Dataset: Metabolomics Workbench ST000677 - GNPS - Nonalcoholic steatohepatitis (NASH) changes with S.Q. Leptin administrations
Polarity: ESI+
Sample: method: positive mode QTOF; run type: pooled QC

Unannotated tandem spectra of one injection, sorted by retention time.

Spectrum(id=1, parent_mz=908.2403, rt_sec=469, moz=[267.002,281.049,297.078,341.018,355.071,371.102,429.092,445.124,503.113,908.240], i=[1.7,3.5,1.5,4.2,15.5,15.7,6.8,13.9,1.7,100.0])

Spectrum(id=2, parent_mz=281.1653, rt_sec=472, moz=[121.028,122.031,123.034,149.023,150.027,151.028,205.086,206.089,207.092,281.167], i=[3.8,4.1,3.8,50.3,72.5,100.0,3.3,9.0,17.8,22.5])

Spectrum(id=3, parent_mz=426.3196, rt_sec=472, moz=[86.097,162.946,184.079,222.021,264.262,264.276,285.199,417.315,417.348,426.321], i=[1.3,15.8,3.9,3.2,12.5,3.5,4.8,21.9,2.9,100.0])

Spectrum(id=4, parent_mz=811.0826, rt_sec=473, moz=[184.073,264.269,587.601,612.613,626.584,627.589,630.617,750.576,751.584,792.675], i=[11.2,10.3,2.4,5.2,8.1,61.2,15.9,5.7,100.0,38.2])

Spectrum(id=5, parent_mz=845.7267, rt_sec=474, moz=[184.073,787.593,787.671], i=[16.7,3.5,100.0])

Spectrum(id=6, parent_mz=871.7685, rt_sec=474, moz=[184.073,812.571,813.612,813.687], i=[12.3,2.4,2.2,100.0])

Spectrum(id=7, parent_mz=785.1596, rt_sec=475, moz=[184.073,252.268,264.269,282.277,586.590,604.602,605.602,622.613,766.654,767.662], i=[15.4,2.3,27.3,2.7,10.0,41.3,7.7,4.4,100.0,24.5])

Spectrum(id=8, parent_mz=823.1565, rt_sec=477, moz=[184.072,626.581,652.599,750.574,751.584,776.591,777.607,809.654,810.652,823.161], i=[21.6,8.9,9.7,21.6,15.3,20.2,13.1,100.0,91.8,48.0])

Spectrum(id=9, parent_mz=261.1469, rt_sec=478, moz=[98.974,99.980,140.002,141.005,141.012,159.000,159.998,160.040,201.071,201.097], i=[100.0,74.5,25.8,28.8,12.9,38.2,45.9,27.6,10.3,36.1])

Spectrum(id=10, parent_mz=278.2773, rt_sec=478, moz=[98.975,121.028,149.022,158.012,205.087,218.063,243.120], i=[11.4,4.1,100.0,18.3,24.0,2.1,3.5])

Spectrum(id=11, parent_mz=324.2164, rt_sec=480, moz=[57.035,86.099,149.021,205.087,247.237,263.985,279.158,279.171,324.215], i=[1.5,0.9,42.9,26.9,4.7,4.8,33.3,13.0,100.0])

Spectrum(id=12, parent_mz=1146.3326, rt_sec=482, moz=[281.050,341.019,355.070,371.102,429.088,445.120,503.108,519.140,1111.296,1146.330], i=[3.9,3.7,14.6,16.1,13.1,12.1,5.6,2.7,16.8,100.0])

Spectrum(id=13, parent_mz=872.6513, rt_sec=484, moz=[184.073,667.604,689.591,812.665,813.580,813.700,814.689,872.654], i=[2.1,1.1,3.6,0.7,16.6,0.7,16.4,100.0])

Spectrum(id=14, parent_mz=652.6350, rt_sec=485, moz=[59.063,355.286,379.285,381.295,407.320,547.471,575.512,617.542,634.608,652.628], i=[4.6,20.2,10.0,5.1,10.7,11.5,6.9,7.7,5.0,100.0])

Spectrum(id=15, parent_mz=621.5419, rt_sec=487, moz=[262.253,263.257,339.291,585.586,603.590,621.545], i=[15.7,13.2,7.4,8.6,100.0,10.1])

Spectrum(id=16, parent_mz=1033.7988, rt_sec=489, moz=[413.268,642.582,643.526,1033.811], i=[27.8,5.6,100.0,55.9])

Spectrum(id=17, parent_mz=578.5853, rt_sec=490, moz=[266.285,268.289,284.291,284.303,301.138,312.329,550.643,560.580,561.367,578.587], i=[19.7,1.7,1.7,3.2,6.0,8.0,6.5,18.8,2.4,100.0])

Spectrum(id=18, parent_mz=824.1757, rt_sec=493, moz=[600.603,640.601,641.605,764.595,765.594,824.169], i=[2.8,68.5,9.5,100.0,20.8,12.7])

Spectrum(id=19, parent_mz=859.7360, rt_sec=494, moz=[184.073,801.685,859.730], i=[11.6,100.0,26.9])

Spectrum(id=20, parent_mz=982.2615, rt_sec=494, moz=[281.051,297.084,341.018,355.070,371.102,429.089,445.121,503.107,519.141,982.261], i=[2.7,1.4,3.1,10.8,14.6,6.1,11.2,1.3,2.4,100.0])

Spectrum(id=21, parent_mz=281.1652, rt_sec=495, moz=[121.028,122.033,123.033,149.022,150.026,151.028,205.089,206.088,207.093,281.165], i=[4.3,2.9,3.4,56.3,77.3,100.0,3.1,6.8,17.6,20.4])

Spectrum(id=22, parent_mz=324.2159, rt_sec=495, moz=[86.094,88.115,113.059,121.030,149.022,205.085,279.159,289.209,307.230,324.217], i=[3.1,5.9,5.0,4.4,74.1,47.8,66.9,4.5,3.5,100.0])

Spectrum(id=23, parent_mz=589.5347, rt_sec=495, moz=[59.062,221.122,369.348,370.361,531.287,571.531,589.531], i=[17.6,1.9,2.4,8.0,0.7,3.7,100.0])

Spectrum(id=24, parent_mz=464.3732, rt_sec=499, moz=[73.046,74.097,88.109,223.058,343.023,382.407,429.104,431.106,447.133,464.371], i=[3.4,78.3,2.8,4.4,5.5,5.8,8.2,6.1,39.7,100.0])

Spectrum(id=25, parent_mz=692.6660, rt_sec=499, moz=[59.062,301.144,302.147,413.266,414.271,616.596,634.633,674.644,675.588,692.666], i=[4.1,27.2,16.8,58.9,76.6,3.0,2.1,4.4,2.7,100.0])

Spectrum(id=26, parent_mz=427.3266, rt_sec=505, moz=[105.029,162.945,185.120,222.017,264.266,264.283,344.983,383.192,418.322,427.329], i=[10.1,17.4,14.5,5.0,5.3,5.4,4.9,3.9,30.6,100.0])

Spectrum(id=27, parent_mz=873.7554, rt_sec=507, moz=[184.073,815.701,873.755], i=[11.9,100.0,23.0])

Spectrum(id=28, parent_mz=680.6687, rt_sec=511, moz=[59.063,383.316,407.315,495.264,551.327,575.503,604.602,607.391,663.454,680.664], i=[14.0,13.0,16.8,4.4,5.8,16.8,4.2,8.7,31.2,100.0])

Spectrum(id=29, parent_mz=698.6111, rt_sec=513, moz=[161.133,243.211,277.219,295.228,367.340,369.352,662.649,663.575,680.653,698.609], i=[2.5,2.3,1.9,6.8,2.5,81.5,6.4,10.2,4.1,100.0])

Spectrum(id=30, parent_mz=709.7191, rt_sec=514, moz=[59.063,88.113,236.233,431.227,604.598,622.617,622.642,664.453,692.577,709.714], i=[2.4,13.9,3.2,2.4,4.2,4.3,2.8,5.2,2.2,100.0])

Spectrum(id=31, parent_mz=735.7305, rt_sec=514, moz=[88.112,184.077,264.267,282.276,339.293,630.614,631.779,648.615,718.526,735.736], i=[14.8,5.0,1.6,2.6,1.5,15.6,1.4,8.1,3.5,100.0])

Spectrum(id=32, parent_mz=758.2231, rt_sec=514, moz=[147.066,184.074,221.085,281.050,341.019,355.070,415.041,429.087,503.109,758.226], i=[1.2,4.4,2.6,14.0,5.9,4.4,4.2,8.7,12.0,100.0])

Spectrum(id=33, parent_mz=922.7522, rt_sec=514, moz=[301.135,644.597,654.614,757.581,778.607,837.688,840.661,840.741,863.579,922.763], i=[3.9,100.0,9.5,3.6,22.3,91.3,5.3,3.0,5.9,54.7])

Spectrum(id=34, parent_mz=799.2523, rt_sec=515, moz=[59.062,184.076,391.285,392.285,657.611,760.578,778.587,782.593,797.183,799.250], i=[5.5,12.2,8.1,1.8,1.3,4.7,1.4,3.9,1.4,100.0])

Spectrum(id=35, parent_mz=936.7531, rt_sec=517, moz=[184.073,658.613,838.690,851.699,878.702], i=[4.5,17.3,3.1,8.7,100.0])

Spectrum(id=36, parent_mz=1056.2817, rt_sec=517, moz=[281.052,297.081,341.017,355.070,371.102,429.089,445.119,503.109,519.140,1056.280], i=[2.4,0.9,2.6,9.6,13.2,6.0,10.4,1.4,2.1,100.0])

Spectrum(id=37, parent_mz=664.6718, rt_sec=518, moz=[59.062,279.285,495.273,496.273,552.332,608.394,629.550,646.642,647.669,664.671], i=[6.9,8.5,7.0,13.8,17.0,21.8,8.9,52.8,5.6,100.0])

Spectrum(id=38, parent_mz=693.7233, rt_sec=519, moz=[88.113,301.140,302.145,413.265,414.274,415.273,606.625,630.619,658.585,693.724], i=[22.5,19.8,20.0,29.9,50.2,49.9,16.2,29.5,44.6,100.0])

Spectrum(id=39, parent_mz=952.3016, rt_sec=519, moz=[237.078,673.623,673.648,674.562,674.639,832.604,837.711,851.711,901.652,952.309], i=[26.4,30.5,5.9,8.2,13.2,6.1,12.7,6.7,9.5,100.0])

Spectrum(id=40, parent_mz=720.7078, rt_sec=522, moz=[59.062,88.114,184.072,369.340,579.535,619.628,644.641,703.499,703.573,720.698], i=[4.3,0.6,2.6,0.7,22.3,1.6,2.2,1.1,1.3,100.0])

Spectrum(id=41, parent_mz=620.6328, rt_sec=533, moz=[266.284,284.298,354.374,525.217,555.267,602.628,603.563,603.578,620.633], i=[14.7,3.1,5.3,0.6,0.7,19.8,0.6,0.6,100.0])

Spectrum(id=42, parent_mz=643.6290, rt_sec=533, moz=[341.306,342.309,607.566,608.569,626.586], i=[12.4,12.9,2.9,100.0,3.7])

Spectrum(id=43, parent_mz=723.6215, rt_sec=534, moz=[59.063,74.098,264.270,551.322,607.392,632.638,650.651,663.456,706.508,723.628], i=[8.6,11.3,8.3,9.8,11.3,43.5,30.3,67.4,56.3,100.0])

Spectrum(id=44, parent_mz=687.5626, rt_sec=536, moz=[149.023,150.028,167.031,205.087,279.161,280.161,391.280,392.290,409.312,687.553], i=[12.5,2.9,2.2,2.5,8.4,6.1,14.9,22.6,1.6,100.0])

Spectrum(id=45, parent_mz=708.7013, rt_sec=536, moz=[59.063,409.331,411.346,435.347,437.363,575.504,603.536,632.632,650.644,708.695], i=[21.1,7.8,13.5,16.4,2.0,18.8,4.0,7.4,2.2,100.0])

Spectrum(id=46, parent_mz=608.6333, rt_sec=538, moz=[268.301,286.312,340.358,590.627,591.364,591.601,591.625,608.635], i=[20.8,4.2,7.7,24.6,1.2,1.3,1.0,100.0])

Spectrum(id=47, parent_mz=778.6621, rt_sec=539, moz=[88.112,221.046,467.412,473.329,549.488,575.507,577.525,743.625,761.642,778.661], i=[2.2,3.3,2.1,6.9,6.8,29.9,4.4,26.2,4.4,100.0])

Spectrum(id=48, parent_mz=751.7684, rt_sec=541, moz=[88.112,89.117,102.128,646.647,664.658,709.385,710.389,711.383,749.157,751.771], i=[28.6,2.1,2.8,13.0,5.4,2.3,64.2,3.9,1.9,100.0])

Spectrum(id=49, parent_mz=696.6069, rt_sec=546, moz=[369.349,397.331,409.323,423.351,495.441,537.486,581.548,591.539,660.670,678.669], i=[43.2,26.8,18.4,25.2,23.6,17.2,49.0,21.4,18.4,100.0])

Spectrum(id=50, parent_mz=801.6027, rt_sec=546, moz=[184.073,219.174,545.364,573.484,576.518,595.474,783.654,784.606,799.094,801.602], i=[51.3,3.5,1.7,3.5,2.0,3.1,2.1,1.9,3.3,100.0])

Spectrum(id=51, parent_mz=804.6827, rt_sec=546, moz=[184.073,413.264,414.268,495.445,573.487,575.508,577.520,621.488,745.481,804.685], i=[9.5,20.8,21.4,2.5,3.3,6.6,2.4,5.8,5.8,100.0])

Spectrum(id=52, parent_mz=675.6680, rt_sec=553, moz=[360.354,640.631,658.643,675.669], i=[36.8,100.0,5.0,12.3])

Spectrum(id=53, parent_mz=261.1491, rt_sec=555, moz=[98.974,137.100,139.998,141.008,159.032,159.998,160.035,184.094,201.067,226.143], i=[100.0,23.2,23.5,29.4,43.7,31.3,18.8,6.7,7.0,29.8])

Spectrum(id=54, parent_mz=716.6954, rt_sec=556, moz=[59.063,575.500,600.515,639.622,714.407,716.695], i=[15.0,0.9,0.6,0.7,1.0,100.0])

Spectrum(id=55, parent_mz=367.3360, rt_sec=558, moz=[88.112,89.115,133.102,145.100,147.116,159.115,173.132,213.162,322.309,367.336], i=[100.0,33.5,2.6,5.0,2.9,4.2,2.3,2.0,5.1,80.3])

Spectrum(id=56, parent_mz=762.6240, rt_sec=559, moz=[463.378,465.394,491.411,519.440,545.457,573.489,575.508,601.519,680.623,745.634], i=[44.2,79.2,45.1,17.5,26.5,36.9,13.6,42.7,100.0,16.8])

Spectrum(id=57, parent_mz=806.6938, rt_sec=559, moz=[184.072,495.439,521.464,549.485,575.502,577.522,603.541,702.603,789.672,806.684], i=[8.6,11.3,6.4,13.2,61.0,24.8,12.0,15.3,6.2,100.0])

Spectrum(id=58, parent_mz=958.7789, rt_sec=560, moz=[88.112,301.141,663.460,680.621], i=[5.3,23.7,4.2,100.0])

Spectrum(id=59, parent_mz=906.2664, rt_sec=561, moz=[221.083,281.051,295.104,341.017,355.070,415.038,429.090,503.108,889.237,906.264], i=[2.7,3.1,1.1,4.1,11.0,1.0,16.0,1.6,1.4,100.0])

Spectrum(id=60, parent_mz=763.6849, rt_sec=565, moz=[463.379,464.383,465.396,466.398,489.394,490.398,575.504,576.505,603.535,604.536], i=[13.9,19.4,21.0,22.5,20.6,39.1,26.8,100.0,11.8,47.8])
